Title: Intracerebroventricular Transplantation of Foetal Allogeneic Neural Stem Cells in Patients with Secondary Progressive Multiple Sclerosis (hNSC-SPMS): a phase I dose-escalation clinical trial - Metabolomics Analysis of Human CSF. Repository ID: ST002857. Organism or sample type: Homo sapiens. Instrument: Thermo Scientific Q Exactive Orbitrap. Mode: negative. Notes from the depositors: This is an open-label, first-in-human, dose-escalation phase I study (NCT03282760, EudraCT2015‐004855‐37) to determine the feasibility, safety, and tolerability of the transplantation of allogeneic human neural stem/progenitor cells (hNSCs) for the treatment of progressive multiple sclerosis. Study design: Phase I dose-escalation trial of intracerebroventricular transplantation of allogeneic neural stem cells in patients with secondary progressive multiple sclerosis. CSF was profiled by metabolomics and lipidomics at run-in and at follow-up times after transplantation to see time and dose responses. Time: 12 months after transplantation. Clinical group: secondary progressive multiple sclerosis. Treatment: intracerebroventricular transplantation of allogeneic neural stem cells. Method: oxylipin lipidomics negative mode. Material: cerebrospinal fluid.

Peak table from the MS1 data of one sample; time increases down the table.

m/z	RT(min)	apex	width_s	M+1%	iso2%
323.1064	4.26	3.8e4	3	-	-
313.2384	4.27	6.4e4	4	22	-
389.2547	4.27	2.4e4	3	-	-
445.0847	4.28	2.7e5	5	39	26
463.0955	4.28	1.3e5	2	33	18
509.1003	4.28	1.2e5	2	45	23
500.0726	4.28	6.5e4	4	-	-
553.1270	4.28	3.4e4	2	51	-
502.0694	4.28	3.3e4	4	-	-
393.1046	4.28	2.3e4	7	-	-
375.0245	4.29	1.2e5	5	27	17
441.0327	4.29	3.3e4	3	-	-
527.0205	4.30	2.8e5	2	42	28
297.2435	4.30	2.4e5	3	22	-
357.0138	4.30	1.4e5	5	30	16
311.2228	4.30	8.3e4	2	19	-
436.9703	4.30	7.7e4	2	34	27
409.0219	4.30	6.4e4	2	26	46
573.0261	4.30	5.4e4	3	58	-
377.0379	4.30	4.2e4	2	-	-
171.1381	4.30	4.0e4	3	-	-
562.9970	4.30	3.6e4	2	-	-
595.0082	4.30	3.3e4	2	-	-
391.2703	4.30	2.6e4	2	-	-
374.3273	4.30	2.5e4	2	-	-
564.9949	4.30	2.3e4	2	-	-
365.2309	4.30	2.2e4	4	-	-
167.0192	4.30	2.4e5	4	-	-
299.2230	4.30	4.9e4	3	-	-
485.0199	4.30	4.3e4	2	42	53
195.0143	4.30	3.1e4	2	-	-
239.1263	4.30	2.4e4	5	-	-
168.0188	4.30	2.3e4	5	-	-
499.0202	4.30	2.1e4	2	-	-
365.0346	4.31	3.7e4	2	-	-
233.0280	4.31	3.1e4	3	-	-
282.9949	4.32	1.0e5	3	-	-
307.0471	4.32	4.4e4	2	-	-
433.0119	4.32	3.0e4	4	47	-
283.9941	4.32	2.2e4	5	-	-
479.0172	4.32	2.5e4	3	-	-
364.2857	4.32	2.3e4	7	-	-
283.2281	4.32	2.3e4	5	-	-
365.1404	4.33	8.6e4	7	20	-
472.3390	4.33	2.5e4	3	-	-
292.9948	4.34	3.3e4	3	-	-
416.0018	4.34	2.6e4	4	-	-
185.0422	4.34	2.1e4	11	-	-
300.0255	4.34	2.4e5	7	-	-
301.0231	4.34	2.0e5	7	-	-
317.0713	4.34	1.7e5	3	-	-
150.9877	4.34	1.1e5	2	-	-
627.1644	4.34	1.0e5	2	56	42
415.3176	4.34	9.8e4	2	24	-
269.0339	4.34	8.8e4	3	-	-
381.0535	4.34	6.8e4	2	25	23
242.0377	4.34	6.6e4	2	-	-
243.0354	4.34	5.5e4	3	-	-
403.1104	4.34	3.9e4	3	-	-
525.0411	4.34	3.5e4	3	49	-
363.0772	4.34	3.2e4	3	-	-
427.0497	4.34	3.2e4	5	-	-
519.1027	4.34	3.1e4	2	-	-
558.0170	4.34	2.6e4	2	-	-
413.0029	4.34	2.5e4	1	-	-
353.0490	4.34	2.2e4	2	-	-
415.0039	4.34	2.0e4	2	-	-
129.9745	4.35	2.2e4	2	-	-
463.0591	4.35	1.1e5	3	44	29
313.6550	4.35	6.7e4	3	26	-
459.0069	4.35	6.0e4	3	36	-
517.0461	4.35	4.8e4	3	38	61
437.0246	4.35	3.4e4	2	-	-
318.9801	4.35	3.1e4	2	-	-
312.5069	4.35	3.0e4	3	-	-
527.0750	4.35	2.9e4	2	-	-
291.1605	4.35	2.8e4	4	-	-
456.3446	4.35	2.6e4	3	-	-
409.2725	4.36	1.0e5	2	21	36
312.5000	4.36	4.9e4	3	-	-
585.0986	4.37	9.6e4	3	50	33
367.0139	4.37	2.7e4	2	-	-
204.9398	4.37	2.4e4	20	-	-
521.0826	4.37	2.3e5	3	44	28
575.0698	4.37	6.3e4	2	48	60
407.2567	4.38	1.1e5	3	-	-
449.0613	4.38	4.0e4	3	-	-
302.0225	4.38	2.7e4	5	-	-
379.1561	4.38	3.3e4	3	-	-
136.0503	4.39	5.0e4	2	-	-
147.0290	4.40	2.5e5	1	-	-
168.0188	4.40	2.8e5	2	-	-
224.0314	4.40	2.1e5	9	-	-
113.0706	4.40	1.8e5	7	-	-
152.9670	4.40	1.8e5	2	-	-
136.9719	4.40	1.6e5	2	-	-
164.5877	4.40	1.4e5	2	-	-
193.0350	4.40	1.4e5	3	-	-
179.0190	4.40	1.3e5	3	-	-
151.9872	4.40	1.1e5	2	-	-
632.0354	4.40	1.0e5	4	-	-
212.0451	4.40	9.1e4	2	-	-
136.0467	4.40	7.6e4	3	-	-
233.0153	4.40	7.5e4	3	-	-
164.5264	4.40	7.1e4	3	-	-
455.0719	4.40	6.6e4	4	-	-
213.0249	4.40	6.1e4	3	-	-
148.0000	4.40	5.3e4	3	-	-
153.0019	4.41	3.0e5	2	-	-
357.0139	4.41	2.3e5	7	-	-
376.0421	4.41	1.7e5	2	-	-
195.0143	4.41	1.1e5	3	-	-
137.0439	4.41	8.3e4	2	-	-
213.0424	4.41	7.7e4	2	-	-
131.0701	4.41	7.6e4	4	-	-
165.5559	4.41	6.0e4	3	-	-
427.0675	4.41	2.2e5	2	-	-
377.2728	4.41	2.2e5	28	-	-
166.2624	4.41	1.4e5	3	-	-
240.0635	4.41	1.3e5	8	-	-
233.0280	4.41	1.1e5	4	-	-
279.1634	4.41	1.0e5	3	-	-
409.0217	4.41	1.0e5	2	-	-
155.0815	4.41	8.9e4	4	-	-
101.9322	4.41	7.6e4	3	-	-
165.8171	4.42	1.4e5	3	-	-
477.1287	4.42	9.2e4	4	-	-
358.9930	4.42	1.6e5	3	-	-
255.1964	4.42	4.8e4	3	-	-
241.1806	4.43	8.7e4	2	-	-
218.9817	4.43	6.3e4	4	-	-
451.0226	4.43	6.1e4	2	-	-
583.1383	4.43	5.5e4	16	-	-
221.1542	4.43	2.3e5	3	-	-
250.1446	4.43	1.6e5	2	-	-
349.2359	4.43	8.9e4	1	-	-
487.0217	4.43	4.8e4	2	-	-
541.0358	4.43	4.0e4	2	-	-
242.0555	4.43	3.8e4	3	-	-
411.1577	4.43	3.1e4	2	-	-
159.8927	4.44	5.3e4	2	-	-
143.0451	4.44	5.0e4	23	-	-
378.2757	4.44	4.9e4	2	-	-
146.9225	4.44	3.8e4	2	-	-
729.3640	4.44	3.7e4	2	-	-
323.2202	4.44	3.4e4	2	-	-
136.0503	4.44	3.2e4	2	-	-
449.0603	4.44	2.9e4	1	-	-
105.0444	4.44	2.6e4	1	-	-
420.3046	4.44	1.2e5	2	-	-
523.0614	4.44	1.1e5	2	36	-
178.0977	4.44	5.0e4	23	-	-
731.1768	4.44	3.7e4	2	-	-
212.0451	4.44	3.3e4	1	-	-
323.1685	4.44	2.8e4	2	-	-
414.3225	4.44	2.7e4	2	-	-
215.0093	4.44	2.6e4	2	-	-
645.0659	4.45	2.2e5	3	54	40
635.0367	4.45	1.1e5	2	49	67
377.0213	4.45	6.0e4	2	-	-
248.9602	4.45	4.7e4	3	-	-
124.0503	4.45	2.1e4	1	-	-
583.4326	4.45	1.0e5	4	-	-
418.2898	4.45	6.8e4	2	-	-
305.1759	4.45	5.2e4	2	-	-
463.2335	4.45	4.9e4	2	-	-
157.0973	4.45	3.2e4	2	-	-
149.0708	4.46	4.0e4	2	-	-
133.0395	4.46	3.2e4	5	-	-
157.0108	4.47	2.1e5	42	-	-
457.0512	4.47	1.1e5	4	-	-
128.9583	4.47	7.5e4	3	-	-
503.0688	4.47	1.8e5	3	36	-
477.0935	4.47	1.6e5	3	-	-
301.0055	4.47	1.6e5	3	18	-
527.0194	4.47	1.5e5	2	44	-
492.9976	4.47	1.4e5	3	47	-
434.1407	4.47	1.3e5	3	-	-
417.0705	4.47	1.2e5	3	-	-
306.9610	4.47	1.1e5	2	-	-
667.0473	4.47	7.6e4	2	-	-
501.0511	4.47	6.6e4	4	-	-
159.9779	4.47	4.2e4	20	-	-
154.9462	4.47	3.9e4	3	-	-
558.9897	4.47	3.7e4	3	-	-
453.0376	4.48	2.9e5	2	30	-
491.0000	4.48	2.8e5	3	-	-
208.9751	4.48	2.7e5	3	-	-
350.9704	4.48	2.3e5	2	-	-
465.0923	4.48	2.3e5	3	32	-
226.9863	4.48	2.2e5	3	-	-
452.0720	4.48	2.1e5	3	18	-
491.9983	4.48	2.1e5	2	-	-
689.1115	4.48	2.1e5	2	58	47
465.0552	4.48	2.0e5	2	38	49
346.0307	4.48	1.9e5	3	-	-
274.9715	4.48	1.8e5	2	-	-
761.1504	4.48	1.6e5	2	-	-
717.1058	4.48	1.6e5	1	58	-
305.9637	4.48	1.6e5	2	-	-
347.0279	4.48	1.5e5	2	-	-
539.0940	4.48	1.5e5	3	57	47
507.1390	4.48	1.4e5	3	39	-
388.2712	4.48	1.4e5	3	-	-
488.1077	4.48	1.3e5	3	-	-
363.0421	4.48	1.1e5	2	-	-
266.9630	4.48	1.1e5	2	-	-
569.0668	4.48	1.0e5	1	-	-
483.0589	4.48	9.4e4	3	-	-
491.0898	4.48	9.4e4	3	-	-
389.2882	4.48	9.4e4	2	-	-
525.0390	4.48	8.8e4	3	-	-
469.0435	4.48	8.0e4	3	-	-
431.1237	4.48	6.7e4	4	-	-
390.2666	4.48	6.5e4	3	-	-
474.0939	4.48	6.2e4	3	-	-
491.1067	4.48	5.5e4	2	-	-
507.1040	4.48	5.5e4	3	-	-
388.8593	4.48	5.3e4	3	-	-
530.0038	4.48	5.1e4	4	-	-
161.0446	4.48	4.7e4	3	-	-
102.7793	4.48	4.3e4	2	-	-
505.1242	4.48	4.0e4	4	-	-
169.0972	4.48	2.7e4	22	-	-
232.9243	4.48	2.9e5	2	-	-
389.8786	4.48	2.3e5	3	35	21
388.2839	4.48	1.5e5	4	-	-
433.0131	4.48	1.4e5	3	-	-
762.1506	4.48	1.4e5	2	64	42
103.0384	4.48	1.2e5	2	-	-
487.0536	4.48	9.8e4	3	-	-
244.9971	4.48	9.4e4	3	-	-
287.0442	4.48	9.1e4	3	-	-
634.0146	4.48	8.8e4	2	-	-
478.0901	4.48	8.7e4	2	-	-
102.9554	4.48	7.1e4	5	-	-
505.0514	4.48	6.9e4	8	-	-
489.1098	4.48	6.8e4	3	-	-
389.2807	4.48	6.3e4	3	-	-
348.0101	4.48	5.8e4	2	-	-
209.9748	4.48	4.2e4	2	-	-
447.0810	4.48	4.0e4	4	-	-
185.0421	4.48	3.7e4	5	-	-
701.2523	4.49	2.0e5	3	56	24
302.9851	4.49	1.1e5	3	-	-
525.0544	4.49	6.4e4	3	-	-
473.0290	4.49	6.3e4	3	-	-
615.3543	4.49	5.5e4	2	-	-
131.0337	4.49	4.6e4	3	-	-
389.8730	4.49	2.4e5	3	-	-
434.1337	4.49	1.1e5	2	-	-
421.0314	4.49	5.2e4	3	-	-
443.0124	4.49	4.4e4	2	-	-
433.0312	4.49	3.9e4	2	-	-
523.0614	4.50	1.6e5	2	-	-
146.9819	4.50	4.8e4	22	-	-
104.9525	4.50	3.7e4	2	-	-
570.0679	4.50	3.2e4	2	-	-
458.0502	4.50	3.0e4	2	-	-
180.9722	4.50	1.0e5	5	-	-
432.0330	4.50	3.6e4	2	-	-
163.0867	4.50	2.1e4	18	-	-
379.1558	4.51	2.3e5	8	-	-
313.2384	4.51	6.4e4	2	-	-
218.9819	4.51	3.7e4	19	-	-
729.4797	4.51	3.1e4	2	-	-
389.2539	4.51	3.0e4	2	-	-
207.0872	4.51	2.1e4	7	-	-
353.2006	4.51	2.7e5	2	16	-
447.0641	4.51	2.6e5	5	39	-
451.0229	4.51	7.5e4	2	-	-
593.1222	4.51	7.4e4	20	-	-
167.0816	4.51	2.7e4	18	-	-
148.8203	4.52	2.7e4	3	-	-
411.2691	4.52	2.6e4	3	-	-
134.0348	4.52	2.5e4	19	-	-
298.2468	4.52	2.2e4	2	-	-
409.0216	4.53	7.5e4	3	32	57
423.0439	4.53	4.8e4	2	-	-
463.0775	4.53	4.5e4	2	-	-
227.1649	4.53	3.4e4	19	-	-
313.0429	4.53	3.1e4	4	-	-
144.0655	4.53	2.4e4	18	-	-
538.3149	4.53	2.4e4	3	-	-
105.0444	4.53	2.2e4	18	-	-
479.0177	4.53	2.2e4	3	-	-
477.1287	4.53	2.4e4	18	-	-
323.2205	4.53	2.1e4	18	-	-
449.0612	4.54	5.2e4	2	33	-
414.3221	4.54	4.3e4	2	-	-
136.0504	4.54	2.3e4	19	-	-
397.2262	4.54	1.0e5	3	21	-
271.2279	4.54	7.1e4	3	-	-
345.1321	4.54	5.8e4	3	-	-
463.2338	4.54	5.7e4	19	-	-
485.2785	4.54	3.2e4	2	-	-
327.0941	4.54	2.9e4	2	-	-
421.2265	4.55	1.0e5	3	22	-
441.2524	4.55	5.6e4	2	-	-
595.1214	4.55	2.3e4	18	-	-
341.2696	4.56	5.9e4	3	31	-
369.1270	4.56	5.0e4	9	-	-
380.1594	4.56	5.0e4	6	-	-
525.0399	4.56	4.0e4	3	45	27
249.9780	4.56	2.6e4	18	-	-
687.4115	4.56	2.5e4	2	-	-
198.9411	4.56	2.0e4	16	-	-
185.0812	4.56	2.0e4	18	-	-
789.4223	4.56	2.0e4	3	71	-
113.0707	4.56	2.2e5	48	-	-
612.3305	4.56	3.7e4	2	37	-
358.9935	4.57	6.5e4	6	23	20
485.0201	4.57	3.8e4	2	-	-
229.1804	4.57	2.4e4	3	-	-
487.0174	4.57	2.1e4	2	-	-
379.2683	4.57	2.0e4	17	-	-
179.0556	4.58	2.7e4	3	-	-
564.3307	4.58	2.4e4	2	-	-
405.0348	4.58	2.4e4	4	-	-
619.2891	4.58	2.2e4	3	-	-
407.2569	4.58	1.5e5	2	24	30
153.1023	4.59	2.4e4	18	-	-
159.1017	4.59	2.2e4	18	-	-
297.2435	4.60	1.1e5	10	-	-
409.2726	4.60	9.8e4	2	21	32
523.0620	4.60	6.4e4	3	-	-
173.0297	4.60	2.1e4	18	-	-
305.1759	4.60	1.9e5	8	20	-
503.2864	4.60	3.3e4	3	-	-
307.0472	4.61	4.6e4	4	-	-
160.8917	4.61	4.4e4	20	-	-
283.2643	4.61	3.8e4	18	-	-
166.0863	4.61	3.6e4	19	-	-
233.0280	4.61	3.6e4	4	-	-
411.1577	4.61	3.3e4	18	24	-
291.0160	4.61	3.1e4	4	-	-
295.2280	4.61	2.7e4	5	-	-
125.0708	4.61	2.7e4	18	-	-
373.1631	4.61	2.4e4	7	-	-
146.9223	4.61	2.4e4	18	-	-
132.9222	4.61	2.2e4	18	-	-
303.9887	4.61	2.0e4	17	-	-
289.9369	4.61	2.0e4	18	-	-
116.9196	4.62	3.0e4	18	-	-
173.0809	4.62	2.9e4	19	-	-
164.8946	4.62	2.7e4	19	-	-
201.0374	4.62	2.3e4	18	-	-
588.3308	4.62	1.3e5	2	35	-
300.0428	4.62	1.1e5	3	-	-
316.0568	4.62	6.7e4	3	-	-
425.0711	4.62	5.7e4	2	25	-
317.0540	4.62	4.8e4	3	-	-
301.0408	4.62	3.8e4	2	-	-
297.5801	4.62	2.9e4	2	-	-
365.0345	4.62	2.7e4	3	-	-
270.2155	4.62	2.1e4	14	-	-
243.1964	4.63	9.4e4	3	17	-
433.0118	4.63	8.1e4	6	-	-
424.0742	4.63	3.3e4	3	-	-
524.2782	4.63	2.7e4	3	-	-
199.1696	4.63	2.5e4	4	-	-
571.1114	4.63	2.4e4	17	-	-
479.0174	4.64	4.7e4	2	30	-
159.0085	4.64	2.1e4	4	-	-
645.0658	4.64	2.4e5	2	53	38
418.9584	4.64	1.1e5	2	32	24
689.0924	4.64	6.4e4	2	56	42
759.0434	4.64	5.0e4	3	63	55
107.0237	4.64	2.1e4	18	-	-
635.0369	4.65	3.0e5	2	51	69
667.0480	4.65	1.3e5	2	51	40
576.9972	4.65	5.3e4	2	-	-
581.0495	4.65	3.4e4	3	47	-
662.0558	4.65	2.8e4	2	42	45
683.0926	4.65	2.8e4	2	-	-
713.0527	4.65	2.5e4	3	56	-
205.1591	4.66	5.5e4	2	-	-
157.0972	4.66	3.1e4	18	-	-
569.0676	4.66	2.0e4	3	-	-
108.0441	4.66	2.6e4	20	-	-
241.0387	4.68	2.7e5	2	-	-
573.0907	4.68	1.8e5	2	46	64
564.3309	4.68	1.7e5	2	26	-
403.0920	4.68	6.7e4	2	31	-
537.1140	4.68	6.6e4	2	46	37
213.1490	4.68	5.1e4	24	-	-
379.1889	4.68	4.1e4	2	-	-
449.0976	4.68	3.7e4	2	-	-
499.0719	4.68	3.1e4	5	38	-
524.0621	4.68	3.0e4	2	50	-
243.0354	4.68	2.8e4	2	-	-
373.0633	4.68	2.4e4	11	-	-
257.2122	4.68	2.2e4	17	-	-
632.3182	4.68	2.0e4	2	-	-
317.0369	4.68	6.4e4	3	-	-
627.1461	4.68	4.2e4	2	48	-
242.0377	4.68	4.0e4	2	-	-
399.2751	4.68	3.8e4	2	-	-
204.9398	4.68	2.2e4	17	-	-
323.1899	4.69	1.1e5	3	20	-
